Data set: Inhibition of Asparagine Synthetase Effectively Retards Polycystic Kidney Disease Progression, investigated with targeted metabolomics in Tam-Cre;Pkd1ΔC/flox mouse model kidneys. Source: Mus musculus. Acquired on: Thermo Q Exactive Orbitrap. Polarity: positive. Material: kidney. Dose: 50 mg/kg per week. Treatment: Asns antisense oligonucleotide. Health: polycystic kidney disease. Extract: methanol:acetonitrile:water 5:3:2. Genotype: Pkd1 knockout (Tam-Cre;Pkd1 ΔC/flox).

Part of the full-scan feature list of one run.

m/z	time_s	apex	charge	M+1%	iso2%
254.066	112	1.5e5	-	-	-
214.144	112	1.4e5	-	-	-
232.097	112	1.4e5	-	-	-
220.097	112	1.3e5	-	-	-
219.046	112	1.3e5	-	-	-
312.004	112	1.3e5	-	-	-
224.059	112	1.2e5	-	-	-
398.054	112	1.0e5	-	-	-
240.159	112	1.0e5	-	-	-
232.154	112	9.3e4	-	-	-
380.191	112	8.4e4	-	-	-
211.096	112	7.9e4	-	-	-
327.178	112	7.8e4	-	-	-
248.168	113	8.2e5	-	-	-
319.126	113	5.2e5	-	-	-
247.108	113	3.8e5	-	-	-
287.196	113	3.8e5	-	-	-
226.119	113	2.6e5	-	-	-
435.129	113	2.6e5	-	-	-
186.112	113	2.2e5	-	-	-
267.074	113	2.1e5	-	-	-
231.141	113	1.7e5	-	-	-
112.520	113	1.6e5	-	-	-
259.097	113	1.4e5	-	-	-
364.179	113	1.3e5	-	-	-
221.154	113	1.3e5	-	-	-
300.217	113	1.2e5	-	-	-
346.168	113	1.1e5	-	-	-
197.117	113	9.8e4	-	-	-
283.263	113	8.3e4	-	-	-
406.207	113	7.1e4	-	-	-
539.249	113	6.1e5	1	26	-
287.633	113	2.8e5	2	35	-
322.132	113	1.7e5	-	-	-
399.163	113	1.4e5	-	-	-
304.121	113	1.2e5	-	-	-
411.163	113	1.2e5	-	-	-
287.175	113	1.2e5	-	-	-
288.633	113	1.1e5	-	-	-
185.983	113	8.0e4	-	-	-
188.038	113	7.9e4	-	-	-
251.185	113	6.9e5	1	12	-
218.139	113	4.3e5	-	-	-
304.158	113	2.8e5	-	-	-
336.148	113	2.2e5	-	-	-
287.146	113	2.2e5	-	-	-
223.169	113	1.9e5	-	-	-
241.143	113	1.5e5	-	-	-
542.322	113	1.5e5	-	-	-
251.131	113	1.4e5	-	-	-
358.130	113	8.3e4	-	-	-
265.105	113	7.4e4	-	-	-
514.218	113	7.0e4	-	-	-
373.274	113	1.5e6	1	25	-
113.964	113	1.4e6	-	-	-
273.167	113	1.1e6	1	14	-
425.215	113	6.1e5	1	23	-
252.159	113	5.7e5	-	-	-
355.263	113	5.2e5	-	-	-
571.348	113	4.7e5	1	28	-
391.284	113	4.4e5	-	-	-
318.137	113	3.6e5	-	-	-
347.185	113	3.5e5	-	-	-
593.330	113	2.5e5	-	-	-
333.650	113	2.3e5	1	36	-
90.008	113	2.2e5	-	-	-
546.355	113	1.6e5	1	36	-
588.374	113	1.2e5	-	-	-
255.207	113	9.7e4	-	-	-
636.387	113	9.7e4	-	-	-
133.975	113	8.9e4	-	-	-
282.910	113	8.9e4	-	-	-
111.969	113	8.5e4	-	-	-
137.133	114	9.0e5	1	11	-
281.150	114	6.8e5	-	-	-
325.227	114	6.6e5	-	-	-
188.201	114	5.8e5	-	-	-
127.112	114	4.1e5	-	-	-
303.131	114	2.5e5	-	-	-
284.058	114	2.4e5	-	-	-
303.058	114	2.1e5	-	-	-
195.993	114	2.0e5	-	-	-
112.519	114	1.9e5	-	-	-
186.222	114	1.1e5	-	-	-
482.361	114	1.2e6	1	27	5
237.149	114	1.2e6	1	13	-
439.194	114	4.6e5	-	-	-
434.238	114	4.3e5	1	21	-
181.086	114	3.8e5	-	-	-
441.246	114	1.9e5	-	-	-
81.070	114	1.6e5	-	-	-
171.530	114	1.6e5	-	-	-
112.518	114	1.4e5	-	-	-
269.211	114	1.3e5	-	-	-
339.141	114	9.9e4	-	-	-
278.142	114	9.0e4	-	-	-
308.147	114	7.0e4	-	-	-
202.217	114	5.2e5	-	-	-
516.299	114	4.9e5	1	34	-
480.278	114	4.1e5	1	31	-
